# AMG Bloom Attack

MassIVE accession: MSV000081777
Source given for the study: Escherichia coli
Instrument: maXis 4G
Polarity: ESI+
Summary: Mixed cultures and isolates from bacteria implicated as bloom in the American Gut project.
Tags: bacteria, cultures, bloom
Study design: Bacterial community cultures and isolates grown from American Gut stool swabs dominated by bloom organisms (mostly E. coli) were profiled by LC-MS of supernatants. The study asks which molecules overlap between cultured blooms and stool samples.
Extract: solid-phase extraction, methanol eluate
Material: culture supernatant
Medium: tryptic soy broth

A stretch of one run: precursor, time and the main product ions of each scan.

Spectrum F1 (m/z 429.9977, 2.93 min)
Tall at m/z 229.0471; 173.9769.
Medium at m/z 298.9664; 230.0482; 201.9569; 180.0185; 270.9821; 299.0382.
Short at m/z 125.9952; 183.0628.

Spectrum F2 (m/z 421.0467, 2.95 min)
Tall at m/z 207.0156; 215.0383; 151.0508.
Medium at m/z 179.0330; 208.0171; 216.0404; 152.0512.
Short at m/z 124.0546; 229.0496; 136.0340.

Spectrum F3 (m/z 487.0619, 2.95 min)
Tall at m/z 215.0385; 188.0548; 273.0319; 132.0179; 487.0615; 374.0320.
Medium at m/z 245.0493; 216.0385; 229.0251; 120.0245.

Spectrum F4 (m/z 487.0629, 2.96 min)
Tall at m/z 215.0383; 188.0554; 487.0625; 273.0322; 132.0184; 374.0319.
Medium at m/z 245.0510; 229.0252; 375.0348; 105.0197.

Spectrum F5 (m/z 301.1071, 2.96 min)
Tall at m/z 301.1075; 84.0409; 129.0408; 147.0432; 130.0245.
Medium at m/z 265.1064; 85.0423; 176.0183; 103.0062; 156.0027.

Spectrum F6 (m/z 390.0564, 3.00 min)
Tall at m/z 277.0249; 188.0552; 390.0577; 132.0187; 273.0314; 120.0249.
Medium at m/z 245.0504; 189.0575; 231.0428; 278.0279.

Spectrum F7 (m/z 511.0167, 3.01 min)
Tall at m/z 254.9937; 227.0118; 282.9748; 130.0038.
Medium at m/z 255.9958; 229.0482; 228.0146; 283.9770; 379.9832.
Short at m/z 131.0067.

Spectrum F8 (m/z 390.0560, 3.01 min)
Tall at m/z 188.0543; 277.0278; 390.0564; 132.0197; 273.0314.
Medium at m/z 245.0511; 120.0245; 278.0302; 130.0033; 189.0551.

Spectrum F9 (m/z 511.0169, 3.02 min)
Tall at m/z 254.9938; 227.0116; 282.9752; 130.0035.
Medium at m/z 229.0481; 255.9961; 283.9777; 379.9816; 228.0138.
Short at m/z 131.0067.

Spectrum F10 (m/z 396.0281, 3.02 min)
Tall at m/z 223.0399; 279.0042; 194.0269; 154.0498.
Medium at m/z 396.0274; 350.0450; 269.0235; 251.0213; 224.0411; 394.0527.

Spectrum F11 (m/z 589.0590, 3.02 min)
Tall at m/z 326.0548; 236.0284; 264.0101.
Medium at m/z 150.9792; 229.0480; 327.0576; 219.0106; 183.9884; 162.9731; 318.9955.

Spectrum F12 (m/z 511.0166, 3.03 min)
Tall at m/z 254.9939; 227.0115; 282.9755.
Medium at m/z 130.0035; 229.0470; 255.9961; 228.0136; 379.9823; 283.9785.
Short at m/z 244.9996.

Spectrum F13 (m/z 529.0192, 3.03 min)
Tall at m/z 254.9937; 227.0122; 282.9758; 130.0042; 229.0469.
Medium at m/z 255.9952; 228.0137; 283.9818; 379.9848; 230.0499.

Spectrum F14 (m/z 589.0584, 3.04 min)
Tall at m/z 326.0559; 236.0291; 183.9896; 264.0099; 150.9798; 229.0491; 219.0105.
Medium at m/z 327.0571; 162.9730; 318.9977.

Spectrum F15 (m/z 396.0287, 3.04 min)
Tall at m/z 223.0398; 212.0181; 229.0480; 353.0353; 154.0146; 279.0037; 194.0288; 86.0569; 325.0494; 185.0204.

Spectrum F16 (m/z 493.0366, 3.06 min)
Tall at m/z 194.0273; 279.0047; 223.0402.
Medium at m/z 376.0111; 348.0300; 269.0235; 493.0379; 447.0530; 251.0215; 195.0308.

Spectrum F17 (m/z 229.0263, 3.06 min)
Tall at m/z 107.9935; 229.0269; 148.0066; 181.0140.
Medium at m/z 149.0078; 125.0129; 138.0150; 211.0118; 120.0267; 166.0106.

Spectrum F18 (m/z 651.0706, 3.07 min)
Tall at m/z 244.0162.
Medium at m/z 245.0185; 147.0090; 309.0389; 229.0516; 129.9898.
Short at m/z 215.0364; 230.0077; 183.0668; 169.0515.

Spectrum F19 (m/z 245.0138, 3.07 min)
Tall at m/z 245.0145; 120.0244; 200.0088; 201.9919; 143.0065; 122.0208; 183.9910; 121.0205; 226.0263.
Medium at m/z 154.0018.

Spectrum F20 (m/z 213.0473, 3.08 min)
Tall at m/z 213.0452.
Medium at m/z 151.9927.
Short at m/z 154.9920; 163.9952; 84.9993; 185.0798; 179.0172; 98.0048; 115.9498; 143.0519.

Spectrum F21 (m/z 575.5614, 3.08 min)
Tall at m/z 229.0495; 344.0263; 247.0264; 120.0263; 98.0506; 197.0727; 226.9979; 230.0076; 86.0554; 215.0374.

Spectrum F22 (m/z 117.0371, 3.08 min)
Tall at m/z 91.0107.

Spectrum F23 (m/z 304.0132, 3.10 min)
Tall at m/z 229.9760; 286.0119; 304.0104.
Medium at m/z 234.0407; 230.9773; 188.0568; 170.9871; 287.0229; 258.0290; 119.0151.

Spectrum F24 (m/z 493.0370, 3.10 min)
Tall at m/z 194.0275; 279.0063; 223.0399.
Medium at m/z 376.0148; 195.0289; 348.0298; 229.0503; 215.0386; 447.0515; 349.0308.

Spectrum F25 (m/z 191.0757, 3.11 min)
Tall at m/z 115.0574.
Medium at m/z 191.0764; 77.0241; 97.0544; 173.0686.
Short at m/z 130.0030; 117.0339; 162.0493; 173.0130; 78.0303.

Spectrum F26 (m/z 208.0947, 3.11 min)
Tall at m/z 115.0580; 191.0766.
Medium at m/z 173.0741; 179.0762; 153.0308; 114.0391; 132.9560; 153.0151; 77.0301; 182.0239.

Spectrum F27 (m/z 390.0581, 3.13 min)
Tall at m/z 277.0272; 188.0563; 390.0581; 132.0189; 273.0335; 245.0531.
Medium at m/z 120.0257; 278.0259; 189.0577; 130.0051.

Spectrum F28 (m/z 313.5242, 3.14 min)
Tall at m/z 273.0084; 116.0164; 177.9777; 300.9909; 205.9602.
Medium at m/z 159.9764; 86.0562; 274.0120; 187.9585; 183.0646.

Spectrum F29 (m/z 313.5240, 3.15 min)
Tall at m/z 273.0087; 116.0170; 177.9787; 205.9605; 300.9912.
Medium at m/z 86.0566; 159.9765; 274.0107; 183.0665; 301.9940.

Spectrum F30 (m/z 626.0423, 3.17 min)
Tall at m/z 273.0092; 177.9788; 326.0574; 397.9988; 211.0466; 205.9610; 300.9905; 183.0649.
Medium at m/z 187.9585; 116.0167.

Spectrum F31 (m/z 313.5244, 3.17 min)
Tall at m/z 273.0087; 177.9788; 116.0169; 300.9920; 205.9603.
Medium at m/z 274.0106; 86.0562; 183.0646; 187.9568; 301.9904.

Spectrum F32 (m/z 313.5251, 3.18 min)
Tall at m/z 273.0087; 116.0176; 177.9786; 205.9612; 300.9908; 86.0555.
Medium at m/z 274.0099; 159.9767; 301.9918; 183.0629.

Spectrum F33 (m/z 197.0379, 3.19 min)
Tall at m/z 197.0373.
Medium at m/z 141.0761; 98.0143; 169.0562; 153.9999; 174.8976; 175.9554; 100.0317; 169.0171.
Short at m/z 115.9779.

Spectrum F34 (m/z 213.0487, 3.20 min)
Tall at m/z 213.0499.
Short at m/z 196.0405; 137.0750; 137.0160; 74.9829; 139.0491; 156.0847; 189.9686; 129.0076; 195.0461.

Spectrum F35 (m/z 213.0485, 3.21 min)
Tall at m/z 213.0478.
Short at m/z 184.0596; 98.0172; 86.0559; 87.0572; 99.0155; 210.9662; 193.9747; 169.0005; 209.9810.

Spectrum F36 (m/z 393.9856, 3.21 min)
Tall at m/z 393.9892; 333.9913; 303.9966; 392.0500; 168.0014; 315.9824; 102.9912; 156.0089; 288.0098.
Medium at m/z 347.9990.

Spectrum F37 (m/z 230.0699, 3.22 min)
Tall at m/z 132.0409; 86.0568.
Medium at m/z 99.0339; 181.0138; 133.0438; 184.0855; 87.0597.
Short at m/z 212.0131; 230.0677; 100.0374.

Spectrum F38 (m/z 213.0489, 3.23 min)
Tall at m/z 213.0485.
Medium at m/z 155.0809.
Short at m/z 184.9799; 161.8533; 187.0005; 184.0638; 119.9929; 167.0493; 196.9422; 197.0396.

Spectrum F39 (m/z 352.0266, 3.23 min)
Tall at m/z 235.0001; 179.0360; 352.0271.
Medium at m/z 122.9982; 236.0035; 180.0377.
Short at m/z 96.0377; 137.0442; 84.0050; 194.0271.

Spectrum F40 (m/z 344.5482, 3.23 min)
Tall at m/z 249.0477; 221.0650; 110.0197.
Medium at m/z 229.0473; 244.0130; 250.0529; 193.0797; 226.9977; 147.0097; 209.0518.

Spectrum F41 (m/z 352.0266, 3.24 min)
Tall at m/z 235.0006; 179.0361; 352.0272.
Medium at m/z 122.9996; 236.0057; 194.0280; 180.0392.
Short at m/z 116.0159; 84.0040; 307.0721.

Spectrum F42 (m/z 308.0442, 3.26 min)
Tall at m/z 136.0138; 181.9975; 164.9791.
Medium at m/z 122.9905; 137.0138; 118.9923; 192.0495; 146.9657; 165.9810; 127.0522.

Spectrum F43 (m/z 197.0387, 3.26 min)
Tall at m/z 197.0370.
Medium at m/z 124.0553; 98.0142; 154.0003; 100.0329; 169.0598.
Short at m/z 141.0725; 142.0793; 147.9741; 155.9854.

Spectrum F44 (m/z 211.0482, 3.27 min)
Tall at m/z 211.0488.
Medium at m/z 86.0567; 154.0043; 183.0646; 155.0828.
Short at m/z 138.0648; 191.9633; 192.0210; 97.0157; 100.0332.

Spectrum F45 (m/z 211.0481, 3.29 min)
Tall at m/z 211.0482.
Medium at m/z 86.0565; 183.0669; 138.0665; 98.0148.
Short at m/z 184.0630; 110.0149; 192.0624; 154.0019; 93.9868.

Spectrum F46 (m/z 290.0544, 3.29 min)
Tall at m/z 290.0542; 248.0269.
Medium at m/z 110.0209; 116.0192; 247.0186; 204.9913; 167.9730; 203.9841; 86.0571; 223.0624.

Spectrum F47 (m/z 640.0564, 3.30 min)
Tall at m/z 287.0190; 326.0602; 315.0017; 211.0490; 412.0110; 191.9892; 219.9712; 360.0271; 183.0652.
Medium at m/z 288.0255.

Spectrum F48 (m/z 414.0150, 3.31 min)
Tall at m/z 414.0148; 168.9991; 130.0070; 368.0336; 386.0408; 187.9832; 214.9859; 136.0523.
Medium at m/z 194.9892; 172.0531.

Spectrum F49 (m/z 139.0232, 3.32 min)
Tall at m/z 139.0226; 121.0225.
Medium at m/z 109.0294; 95.0372; 95.0169; 136.9819; 110.0235; 122.0241.
Short at m/z 122.0415.

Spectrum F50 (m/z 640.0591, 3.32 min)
Tall at m/z 360.0289; 287.0201; 326.0604; 315.0014; 154.0529; 219.9703; 211.0479; 191.9895; 412.0084.
Medium at m/z 183.0637.

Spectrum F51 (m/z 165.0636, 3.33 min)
Tall at m/z 138.0650; 82.0284; 111.0666; 96.0373; 120.0265.
Medium at m/z 141.0109; 124.0339; 95.0376; 129.0051; 136.0520.

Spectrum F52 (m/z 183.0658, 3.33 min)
Tall at m/z 154.9740; 136.0493; 80.0116; 86.0572; 141.8942; 162.0005; 155.0482; 155.9943; 156.0601; 162.9877.

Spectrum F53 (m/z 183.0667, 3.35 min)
Tall at m/z 136.0499; 80.0134; 125.9969; 155.0497.
Medium at m/z 131.9149; 137.0678; 86.0541; 163.9967; 148.9751; 109.0209.

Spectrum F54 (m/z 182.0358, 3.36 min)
Tall at m/z 182.0352; 136.0513; 80.0135; 163.9972.
Medium at m/z 153.0670; 141.8936; 155.0479; 136.0710; 97.0329; 157.0769.

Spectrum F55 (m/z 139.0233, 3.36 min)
Tall at m/z 139.0231; 121.0206.
Medium at m/z 109.0305; 122.0160; 126.9762; 121.0509; 120.9835; 110.0345; 119.9969; 109.9550.

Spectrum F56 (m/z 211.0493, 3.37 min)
Tall at m/z 211.0485.
Medium at m/z 86.0571; 168.9991; 154.0042.
Short at m/z 192.9902; 138.0614; 183.0688; 170.0038; 193.9901; 167.9950.

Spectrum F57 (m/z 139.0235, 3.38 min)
Tall at m/z 139.0231; 121.0192.
Medium at m/z 122.0228; 120.9743; 96.8974; 98.0169; 110.0332; 109.0204.

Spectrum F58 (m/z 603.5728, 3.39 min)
Tall at m/z 344.0283; 230.0099; 583.0607; 154.0536; 226.9998; 136.0136; 584.0631; 86.0581.
Medium at m/z 455.0658; 281.0559.

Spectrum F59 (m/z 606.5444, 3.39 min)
Tall at m/z 344.0275; 230.0106; 136.0146; 154.0530; 583.0608; 226.9996; 120.0267; 217.0368; 281.0573.
Medium at m/z 182.0345.

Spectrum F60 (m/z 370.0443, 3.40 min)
Tall at m/z 273.0113; 177.9811; 300.9953; 229.0526; 205.9623.
Medium at m/z 86.0575; 183.0643; 187.9596; 159.9789; 274.0119.

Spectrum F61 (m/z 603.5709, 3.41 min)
Tall at m/z 344.0276; 583.0624; 136.0139; 230.0125; 154.0530; 227.0019; 342.0242; 86.0579; 155.0120.
Medium at m/z 245.0189.

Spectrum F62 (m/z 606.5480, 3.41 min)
Tall at m/z 230.0093; 344.0256; 136.0140; 154.0538; 365.0567; 227.0007; 337.0707; 583.0578.
Medium at m/z 342.0263; 86.0563.

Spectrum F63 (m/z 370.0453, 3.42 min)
Tall at m/z 273.0125; 177.9815; 300.9958; 205.9643; 229.0514.
Medium at m/z 274.0139; 86.0572; 183.0661; 159.9795; 301.9991.

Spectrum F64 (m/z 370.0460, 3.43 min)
Tall at m/z 273.0121; 300.9940; 229.0514; 177.9807; 205.9632.
Medium at m/z 183.0655; 86.0574; 274.0170; 301.9969; 211.0510.

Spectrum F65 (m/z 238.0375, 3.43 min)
Tall at m/z 178.0426; 238.0373.
Medium at m/z 148.0090; 179.0432; 136.0487; 109.0499; 220.0554.
Short at m/z 107.0366; 119.0320; 114.9978.

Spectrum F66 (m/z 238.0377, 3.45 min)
Tall at m/z 238.0377; 178.0425.
Medium at m/z 136.0524; 119.0277; 162.0178; 179.0482; 94.0236; 166.0051; 125.0035.
Short at m/z 232.8859.

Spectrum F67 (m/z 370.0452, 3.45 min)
Tall at m/z 229.0542; 300.9941; 273.0141; 177.9823; 211.0487; 301.9984.
Medium at m/z 183.0696; 86.0553; 274.0134; 205.9644.

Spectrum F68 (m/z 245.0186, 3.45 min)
Tall at m/z 86.0579; 245.0172; 198.0606; 120.0287.
Medium at m/z 154.0028; 132.0474; 191.0437; 95.9964; 120.0109; 158.9301.

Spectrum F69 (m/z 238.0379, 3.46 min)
Tall at m/z 238.0377; 178.0434.
Medium at m/z 148.0090; 136.0507; 179.0447; 119.0309; 150.0611; 137.0338; 109.0146.
Short at m/z 180.0516.

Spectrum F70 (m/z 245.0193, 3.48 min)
Tall at m/z 245.0200; 120.0255; 154.0058; 86.0552.
Medium at m/z 130.9916; 121.0384; 175.0141; 162.9844; 148.0163; 226.0819.

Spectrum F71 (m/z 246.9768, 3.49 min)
Tall at m/z 246.9758.
Medium at m/z 218.9964; 217.9889.
Short at m/z 129.9585; 164.9915; 235.0145; 189.9849; 162.9858; 104.0074; 191.9663.

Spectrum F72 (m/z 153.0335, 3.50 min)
Tall at m/z 153.0344.
Medium at m/z 124.0379; 135.0296; 93.0050; 107.0131; 134.9975; 111.0261; 129.0024.

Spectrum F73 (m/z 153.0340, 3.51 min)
Tall at m/z 153.0332; 83.0240.
Medium at m/z 135.0343; 123.0402; 109.0531; 113.9160; 149.9738; 110.0216; 79.0107; 109.9726.

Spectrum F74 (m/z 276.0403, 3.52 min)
Tall at m/z 274.1528; 149.9911; 104.0056.
Medium at m/z 228.0434; 132.9697; 166.0093; 274.1192; 120.0285; 127.0550; 86.9877.

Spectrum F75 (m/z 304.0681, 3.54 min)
Tall at m/z 304.0692.
Medium at m/z 176.0010; 248.0279; 203.9837; 261.0331; 148.9884; 147.9913; 193.0516; 208.0511; 262.0346.

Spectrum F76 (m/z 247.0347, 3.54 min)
Tall at m/z 247.0354; 154.0098; 201.0500.
Medium at m/z 133.0148; 223.9911; 145.0096; 215.9836; 239.0427; 85.0638; 171.0150.

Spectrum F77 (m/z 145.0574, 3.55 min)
Tall at m/z 145.0576; 89.0188; 103.0317.
Medium at m/z 101.0113; 109.0500; 107.0417; 75.0108; 83.0096; 121.9315; 123.9596.

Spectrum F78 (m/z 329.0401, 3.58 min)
Tall at m/z 329.0419; 148.0103; 208.0050.
Medium at m/z 209.0083; 149.0131; 93.9847.
Short at m/z 185.0915; 245.0227; 120.0217; 86.0579.

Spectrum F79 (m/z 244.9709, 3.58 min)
Tall at m/z 244.9686; 120.0263.
Medium at m/z 118.0330; 148.9576; 219.9930; 169.9827; 88.0394; 205.0286; 224.9196; 153.9886.

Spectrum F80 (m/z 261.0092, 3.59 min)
Tall at m/z 261.0100; 136.0117.
Medium at m/z 233.0626; 194.9303; 200.9610; 215.0215; 111.9518; 238.9660; 189.9368; 213.9328.

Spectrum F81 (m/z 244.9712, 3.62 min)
Tall at m/z 244.9706.
Medium at m/z 120.0266.
Short at m/z 154.0051; 161.9355; 224.9619; 173.9648; 124.0355; 153.0476; 205.0491; 192.9393.

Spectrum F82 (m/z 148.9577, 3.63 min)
Tall at m/z 148.9578.
Medium at m/z 120.9779.
Short at m/z 79.9908; 121.9858; 139.9180; 107.9733; 92.9928; 132.9928; 133.0142; 104.9917.

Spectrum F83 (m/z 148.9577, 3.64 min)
Tall at m/z 148.9585.
Medium at m/z 120.9763.
Short at m/z 92.9954; 121.9931; 107.0383; 84.9966; 83.9324; 139.9170; 79.9891; 119.9429.

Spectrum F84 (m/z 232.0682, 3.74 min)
Tall at m/z 232.0709; 119.0331.
Medium at m/z 86.0217; 141.9228; 218.9796; 181.0181; 119.9385; 174.9848; 128.8961; 209.0386.

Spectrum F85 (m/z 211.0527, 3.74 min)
Tall at m/z 211.0527.
Medium at m/z 86.0586; 183.0662; 98.0206.
Short at m/z 114.0429; 156.0771; 168.0019; 154.9937; 179.9813; 154.0092.

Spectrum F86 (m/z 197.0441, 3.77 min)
Tall at m/z 197.0436.
Medium at m/z 98.0160; 169.0582; 154.0055.
Short at m/z 141.0698; 113.0206; 99.0177; 124.0571; 100.0330; 191.8956.

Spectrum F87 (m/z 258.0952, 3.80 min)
Tall at m/z 132.0450; 86.0586.
Medium at m/z 133.0475; 87.0616; 127.0558; 109.0535; 232.9930; 132.0160; 80.0277; 212.1111.

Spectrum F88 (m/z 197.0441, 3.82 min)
Tall at m/z 197.0427.
Medium at m/z 98.0157; 154.0102; 169.0491; 100.0343.
Short at m/z 170.0903; 133.0182; 103.9364; 111.0272; 124.0611.

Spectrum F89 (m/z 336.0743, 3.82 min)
Tall at m/z 182.0040; 136.0173; 164.9839.
Medium at m/z 122.9889; 118.9993; 137.0193; 290.0853; 110.0283; 218.0142; 240.0290.

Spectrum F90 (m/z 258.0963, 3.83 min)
Tall at m/z 132.0458; 86.0596.
Medium at m/z 127.0558; 133.0466.
Short at m/z 212.1111; 98.0193; 87.0620; 258.0979; 128.0596; 197.0479.

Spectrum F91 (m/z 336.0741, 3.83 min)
Tall at m/z 182.0052; 136.0154.
Medium at m/z 122.9931; 164.9797; 183.0085; 244.0258; 236.0174; 239.0367; 267.0341; 297.0296.

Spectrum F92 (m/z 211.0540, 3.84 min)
Tall at m/z 211.0533.
Medium at m/z 86.0594; 183.0713; 98.0134; 154.0073; 114.0425; 187.0238.
Short at m/z 127.0290; 138.0668; 114.0648.

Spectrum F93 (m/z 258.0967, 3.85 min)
Tall at m/z 132.0458; 86.0601.
Medium at m/z 127.0564; 133.0505; 187.0187; 87.0656; 140.0102; 136.0169; 168.0032.
Short at m/z 258.0954.

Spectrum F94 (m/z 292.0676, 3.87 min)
Tall at m/z 166.0155; 120.0292.
Medium at m/z 127.0592; 167.0185; 121.0332.
Short at m/z 148.9970; 103.0096; 93.0237; 246.0761.

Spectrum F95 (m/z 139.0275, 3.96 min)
Tall at m/z 139.0264; 121.0252.
Medium at m/z 91.0134; 99.0471; 84.0050; 93.0331; 104.9893; 109.0095; 122.9999.
Short at m/z 99.9105.

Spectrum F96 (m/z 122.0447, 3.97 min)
Tall at m/z 105.0253; 122.0439.
Medium at m/z 106.0259.
Short at m/z 79.0204; 103.0102.

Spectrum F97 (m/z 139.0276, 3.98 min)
Tall at m/z 139.0281; 121.0255.
Medium at m/z 109.0230; 103.0155; 96.0298; 116.9202; 93.0345; 108.0205; 119.8962; 122.0174.

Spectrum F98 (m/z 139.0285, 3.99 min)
Tall at m/z 139.0295; 109.0308.
Medium at m/z 121.0152; 121.0466; 105.9869; 124.9867.
Short at m/z 108.0357; 98.0202.

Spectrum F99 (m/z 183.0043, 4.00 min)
Tall at m/z 104.9882; 159.9036; 141.8974; 155.0459; 86.0607; 90.9101; 164.0041; 130.8988; 132.9103; 121.0223.

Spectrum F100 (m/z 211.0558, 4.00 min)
Tall at m/z 211.0547.
Medium at m/z 86.0595; 183.0691; 138.0696; 154.0084; 98.0163.
Short at m/z 127.0335; 166.9521; 173.8919; 121.0534.
